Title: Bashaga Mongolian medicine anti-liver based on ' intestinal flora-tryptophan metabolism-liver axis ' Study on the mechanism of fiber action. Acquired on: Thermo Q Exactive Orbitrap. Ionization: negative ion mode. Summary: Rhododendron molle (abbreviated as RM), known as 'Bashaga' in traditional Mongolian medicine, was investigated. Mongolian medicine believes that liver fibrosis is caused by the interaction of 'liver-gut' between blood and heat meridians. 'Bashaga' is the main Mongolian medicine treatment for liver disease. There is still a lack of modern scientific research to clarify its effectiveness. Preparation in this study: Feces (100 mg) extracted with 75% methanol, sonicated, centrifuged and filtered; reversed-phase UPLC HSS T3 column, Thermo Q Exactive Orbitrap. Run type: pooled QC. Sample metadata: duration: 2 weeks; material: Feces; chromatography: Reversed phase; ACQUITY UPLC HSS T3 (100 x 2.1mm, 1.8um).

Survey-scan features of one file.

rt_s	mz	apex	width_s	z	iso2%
142	226.119	8.5e4	10	-	-
142	296.081	8.4e4	8	-	-
142	563.183	8.3e4	12	-	-
142	446.115	7.9e4	8	-	-
142	221.066	7.8e4	12	-	-
142	318.130	7.6e4	6	-	-
142	429.125	7.6e4	10	-	-
142	276.073	7.6e4	14	-	-
142	383.120	6.9e4	10	-	-
142	328.151	6.3e4	25	-	-
142	113.925	5.9e4	42	-	-
144	287.982	4.9e5	6	-	-
144	269.126	4.6e5	8	-	-
144	251.023	4.4e5	10	-	-
144	320.099	4.3e5	10	-	-
144	279.018	4.2e5	12	-	-
144	781.225	4.2e5	8	-	-
144	154.050	4.2e5	8	-	-
144	355.125	3.7e5	14	1	-
144	222.991	3.4e5	8	-	-
144	281.034	3.1e5	8	-	-
144	170.045	2.8e5	8	-	-
144	234.007	2.8e5	8	-	-
144	357.050	2.6e5	10	-	-
144	260.078	2.5e5	14	-	-
144	270.110	2.4e5	8	-	-
144	272.078	2.4e5	12	-	-
144	223.028	2.3e5	10	-	-
144	266.079	2.3e5	6	-	-
144	452.142	2.3e5	8	-	-
144	203.056	2.3e5	10	-	-
144	289.141	2.3e5	12	-	-
144	245.012	2.2e5	17	-	-
144	152.034	2.2e5	8	-	-
144	144.066	2.1e5	15	-	-
144	265.119	2.1e5	8	-	-
144	316.151	1.9e5	23	-	-
144	595.108	1.9e5	8	-	-
144	302.136	1.9e5	17	-	-
144	282.084	1.9e5	10	-	-
144	321.049	1.9e5	8	-	-
144	321.029	1.9e5	8	-	-
144	278.034	1.8e5	23	-	-
144	238.072	1.8e5	8	-	-
144	359.030	1.8e5	8	-	-
144	337.044	1.8e5	8	-	-
144	249.007	1.7e5	8	-	-
144	243.098	1.7e5	17	-	-
144	207.033	1.7e5	10	-	-
144	189.040	1.7e5	10	-	-
144	244.083	1.6e5	25	-	-
144	228.099	1.6e5	12	-	-
144	195.033	1.5e5	8	-	-
144	253.039	1.4e5	12	-	-
144	277.039	1.4e5	25	-	-
144	177.076	1.3e5	12	-	-
144	313.141	1.3e5	10	-	-
144	231.098	1.3e5	8	-	-
144	240.099	1.3e5	12	-	-
144	191.055	1.2e5	8	-	-
144	240.088	1.2e5	8	-	-
144	132.922	1.2e5	27	-	-
144	287.125	1.2e5	17	-	-
144	294.029	1.1e5	8	-	-
144	290.034	1.1e5	25	-	-
144	217.017	1.1e5	25	-	-
144	164.034	1.1e5	10	-	-
144	234.044	1.1e5	21	-	-
144	284.125	9.7e4	15	-	-
144	296.100	9.5e4	10	-	-
144	359.157	9.2e4	8	-	-
144	175.024	9.1e4	8	-	-
144	154.061	9.0e4	36	-	-
144	246.062	9.0e4	20	-	-
144	256.094	8.8e4	10	-	-
144	308.045	8.8e4	15	-	-
144	283.050	8.6e4	13	-	-
144	301.152	8.5e4	15	-	-
144	159.030	8.3e4	29	-	-
144	485.152	7.7e4	12	-	-
144	308.100	7.6e4	12	-	-
144	263.023	7.5e4	21	-	-
144	345.040	7.5e4	10	-	-
144	307.061	7.4e4	10	-	-
144	365.066	7.2e4	8	-	-
144	214.035	6.6e4	12	-	-
144	323.099	6.6e4	10	-	-
144	314.136	6.4e4	14	-	-
144	160.024	5.8e4	25	-	-
144	331.162	5.5e4	19	-	-
144	206.012	4.7e4	8	-	-
146	585.215	4.6e5	8	-	-
146	230.067	3.6e5	15	-	-
146	601.162	3.2e5	8	-	-
146	174.076	2.4e5	15	-	-
146	839.231	2.4e5	10	-	-
146	204.087	2.3e5	12	-	-
146	221.012	2.2e5	13	-	-
146	677.177	2.0e5	10	-	-
146	248.023	1.9e5	17	-	-
146	218.067	1.8e5	12	-	-
146	305.081	1.7e5	14	-	-
146	173.092	1.7e5	17	-	-
146	529.141	1.4e5	8	-	-
146	234.098	1.4e5	12	-	-
146	206.056	1.4e5	6	-	-
146	340.151	1.3e5	10	-	-
146	210.088	1.2e5	12	-	-
146	307.050	1.2e5	19	-	-
146	290.063	1.2e5	8	-	-
146	130.050	1.2e5	14	-	-
146	265.039	1.0e5	25	-	-
146	267.055	9.9e4	19	-	-
146	531.156	9.8e4	8	-	-
146	319.097	8.9e4	17	-	-
146	321.076	8.8e4	10	-	-
146	233.066	8.4e4	12	-	-
146	140.034	6.9e4	27	-	-
146	112.998	5.4e4	38	-	-
148	273.073	3.9e5	10	-	-
148	276.018	2.6e5	10	-	-
148	261.044	1.9e5	8	-	-
148	363.112	1.7e5	13	-	-
148	205.071	1.6e5	10	-	-
148	230.114	1.3e5	8	-	-
148	194.082	1.2e5	10	-	-
148	285.109	1.1e5	23	-	-
148	209.012	1.1e5	15	-	-
148	257.078	1.1e5	19	-	-
148	239.059	1.0e5	13	-	-
148	415.172	9.7e4	17	-	-
148	515.126	8.1e4	8	-	-
148	313.104	7.6e4	21	-	-
148	243.135	7.5e4	17	-	-
148	289.104	7.4e4	8	-	-
148	283.130	6.8e4	13	-	-
148	344.146	5.3e4	8	-	-
148	199.072	4.8e4	16	-	-
148	285.073	4.7e4	13	-	-
150	255.099	3.6e5	13	-	-
150	108.044	3.3e5	10	-	-
150	281.971	2.5e5	8	-	-
150	277.086	2.4e5	11	-	-
150	215.103	2.0e5	19	-	-
150	264.968	2.0e5	13	-	-
150	417.098	1.8e5	13	-	-
150	291.996	1.8e5	15	-	-
150	214.072	1.7e5	21	-	-
150	207.077	1.7e5	8	-	-
150	250.039	1.6e5	19	-	-
150	262.093	1.2e5	17	-	-
150	212.056	1.1e5	29	-	-
150	249.098	1.1e5	13	-	-
150	237.044	1.0e5	25	-	-
150	306.065	1.0e5	15	-	-
150	237.088	9.2e4	8	-	-
150	276.109	9.2e4	21	-	-
150	304.104	9.1e4	17	-	-
150	136.039	8.8e4	19	-	-
150	373.173	8.7e4	23	-	-
150	205.017	8.4e4	13	-	-
150	247.082	8.4e4	15	-	-
150	258.062	8.1e4	23	-	-
150	185.045	7.7e4	25	-	-
150	209.049	7.7e4	12	-	-
150	130.086	7.5e4	23	-	-
150	210.077	6.9e4	34	-	-
150	259.094	6.7e4	21	-	-
150	294.065	6.3e4	10	-	-
150	315.120	6.0e4	29	-	-
150	286.141	5.6e4	12	-	-
150	326.136	5.2e4	19	-	-
152	215.140	3.9e5	11	-	-
152	233.012	3.5e5	13	-	-
152	262.039	3.4e5	13	-	-
152	220.028	2.6e5	11	-	-
152	211.072	1.9e5	13	-	-
152	264.055	1.9e5	8	-	-
152	235.118	1.8e5	17	-	-
152	537.194	1.6e5	11	-	-
152	138.019	1.5e5	8	-	-
152	125.035	1.4e5	11	-	-
152	213.124	1.2e5	11	-	-
152	191.092	1.1e5	13	-	-
152	316.188	1.0e5	11	-	-
152	248.114	9.7e4	8	-	-
152	289.086	9.3e4	13	-	-
152	229.035	8.7e4	13	-	-
152	360.178	8.5e4	13	-	-
152	270.062	8.3e4	19	-	-
152	155.034	8.0e4	15	-	-
152	293.034	7.6e4	19	-	-
152	281.114	7.5e4	38	-	-
152	327.120	6.0e4	15	-	-
152	475.164	5.9e4	13	-	-
152	191.946	5.4e4	38	-	-
154	165.041	5.2e5	6	-	-
154	477.172	4.2e5	8	1	-
154	242.067	1.9e5	21	-	-
154	344.183	1.8e5	15	-	-
